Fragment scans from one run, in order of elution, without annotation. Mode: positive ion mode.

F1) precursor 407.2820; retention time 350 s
128.0641 6
143.0967 5
175.1633 6
203.0635 4
203.2384 7
331.1540 10
359.2481 5
373.2300 7
405.2578 21
407.2763 100

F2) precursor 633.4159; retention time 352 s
317.2086 26
318.2084 12
326.1388 10
337.1715 21
339.1908 100
340.1961 27
341.2069 35
342.2104 15
343.2248 12
351.1776 10

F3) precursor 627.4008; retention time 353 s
291.1980 10
315.1637 77
317.2062 39
318.2076 9
333.1756 100
334.1811 25
351.1824 53
352.1855 23
609.3844 23
610.3862 10

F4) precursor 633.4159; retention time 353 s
317.2070 62
318.2156 10
321.1771 9
337.1630 16
339.1894 100
340.1944 31
341.2093 55
342.2097 10
406.2156 18
602.3475 13

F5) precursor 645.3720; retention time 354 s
317.2061 17
329.1240 24
331.1349 100
332.1346 23
333.1368 22
334.1383 20
335.1283 19
349.1489 24
351.1452 45
352.1483 16

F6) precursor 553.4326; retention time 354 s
129.0692 5
131.0842 5
145.1008 5
157.1029 5
185.1334 4
341.2489 5
517.4030 6
535.4124 6
536.4160 5
553.4246 100

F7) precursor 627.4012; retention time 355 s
315.1628 58
317.2064 51
318.2126 17
333.1731 100
334.1785 43
335.2184 13
351.1830 48
591.3665 11
609.3859 16
610.3845 15

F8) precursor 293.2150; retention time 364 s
107.0472 15
117.0689 12
121.0675 11
131.0836 11
133.0981 20
219.1763 10
221.1467 10
275.1993 26
291.1923 17
293.2118 100

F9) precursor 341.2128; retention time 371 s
147.1120 12
265.1152 10
271.1377 8
296.2305 13
323.2023 28
324.1985 10
324.2300 8
325.2156 8
339.1962 8
341.2094 100

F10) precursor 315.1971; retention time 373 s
68.9268 5
105.0686 5
127.1140 5
131.0849 6
145.0998 5
147.0592 5
197.0489 7
275.0735 5
299.2009 6
315.1931 100

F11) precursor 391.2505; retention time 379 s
126.0600 8
149.0234 57
150.0255 10
173.0108 7
209.0520 7
211.0665 6
213.0100 7
263.1672 10
389.2268 6
391.2466 100

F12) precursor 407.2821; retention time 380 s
133.0996 47
201.0357 67
223.0940 62
261.0762 48
285.1449 65
311.9940 69
333.2019 72
370.2410 61
375.2535 100
405.2673 98

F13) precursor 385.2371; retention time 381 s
133.1021 9
147.1159 12
157.1011 21
175.1132 25
176.1133 9
211.0878 17
228.1164 20
366.2194 100
367.2215 34
368.2147 32

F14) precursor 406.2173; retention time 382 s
183.0597 80
253.7786 50
297.3185 52
304.0933 44
359.2494 56
386.0267 49
388.2015 100
389.2121 71
390.1973 46
404.2423 57

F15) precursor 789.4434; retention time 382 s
406.2110 100
407.2149 25
407.2741 12
408.2079 31
408.2775 3
409.2110 8
409.2870 4
473.2313 2

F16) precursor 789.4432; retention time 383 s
401.1895 2
404.2368 2
405.2686 2
406.2120 100
407.2160 28
407.2748 17
408.2109 40
408.2791 4
409.2112 10
410.2167 2

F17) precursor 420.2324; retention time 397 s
156.0358 8
184.0167 8
248.0486 9
261.0988 9
319.2257 10
341.2019 8
351.1784 9
362.7261 8
418.2301 9
420.2276 100

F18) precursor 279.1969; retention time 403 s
95.0863 5
109.1003 6
131.0857 7
133.1001 4
137.1354 7
148.9629 5
173.1304 4
277.1570 4
277.2130 6
279.1938 100

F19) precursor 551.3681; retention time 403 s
263.1330 12
279.1941 27
281.1408 24
293.1388 10
293.2100 13
295.1571 26
313.1691 36
314.1717 10
331.1768 15
551.3607 100

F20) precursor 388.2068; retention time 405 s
128.0595 30
149.0244 100
167.0337 40
189.1666 25
291.1886 18
313.1769 27
383.8997 41
386.1435 43
386.6596 29

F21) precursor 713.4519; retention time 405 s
189.0849 6
289.1551 7
327.1012 7
372.1912 6
376.2616 9
388.2084 24
389.2159 11
390.1985 11
412.2342 7
713.4427 100

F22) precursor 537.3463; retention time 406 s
265.1740 7
279.1266 8
279.1516 9
279.1913 61
280.1976 20
353.2364 8
425.2187 7
535.3134 6
535.3840 6
537.3391 100

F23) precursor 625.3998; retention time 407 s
147.0832 2
170.0972 1
237.1520 1
279.1182 1
279.1816 2
331.1866 1
333.1708 1
369.1891 1
388.2045 2
625.3940 100

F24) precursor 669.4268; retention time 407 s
177.0905 5
246.0327 5
317.2133 6
351.1917 12
373.2330 7
374.1958 9
388.1995 5
413.2587 10
414.2695 6
669.4192 100

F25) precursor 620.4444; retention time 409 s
133.0910 11
233.1903 15
235.2413 13
277.2149 13
307.2491 12
491.2751 11
535.3571 12
603.4126 26
604.4075 13
620.4368 100

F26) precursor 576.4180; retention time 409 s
91.0506 35
121.0620 29
147.0783 20
165.0901 20
233.1910 65
333.1805 20
341.2001 21
413.1966 20
447.2563 32
559.3826 100

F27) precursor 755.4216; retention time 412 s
221.1440 5
361.2319 5
388.2004 100
389.2045 39
390.1994 34
391.2001 16
391.2365 6
395.2682 5
400.1823 6
569.0582 6

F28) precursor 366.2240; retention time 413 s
147.1153 21
157.1001 19
175.1115 43
210.1047 9
211.0892 25
213.0886 12
228.1155 23
230.1095 13
289.1747 7
366.2190 100

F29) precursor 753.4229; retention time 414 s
256.8612 4
384.2027 3
386.1871 4
387.1979 3
388.2013 100
389.2071 31
390.1991 40
391.2015 8
556.0720 4
644.3834 4

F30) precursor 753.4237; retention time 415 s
185.8394 4
241.1126 4
361.2327 7
385.1832 5
388.2025 100
389.2057 31
390.1994 30
391.1960 6
391.2400 5
652.8007 4

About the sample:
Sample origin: Cyanobacteria
Acquired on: maXis
Preparation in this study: Crude extracts of field-collected cyanobacteria analysed by LC-MS/MS on a Bruker maXis instrument.
Sample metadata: method: maXis LC-MS/MS; material: field-collected marine cyanobacteria crude extract
Data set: Marine Cyanobacteria of Panamanian and Red Sea Origin
Repository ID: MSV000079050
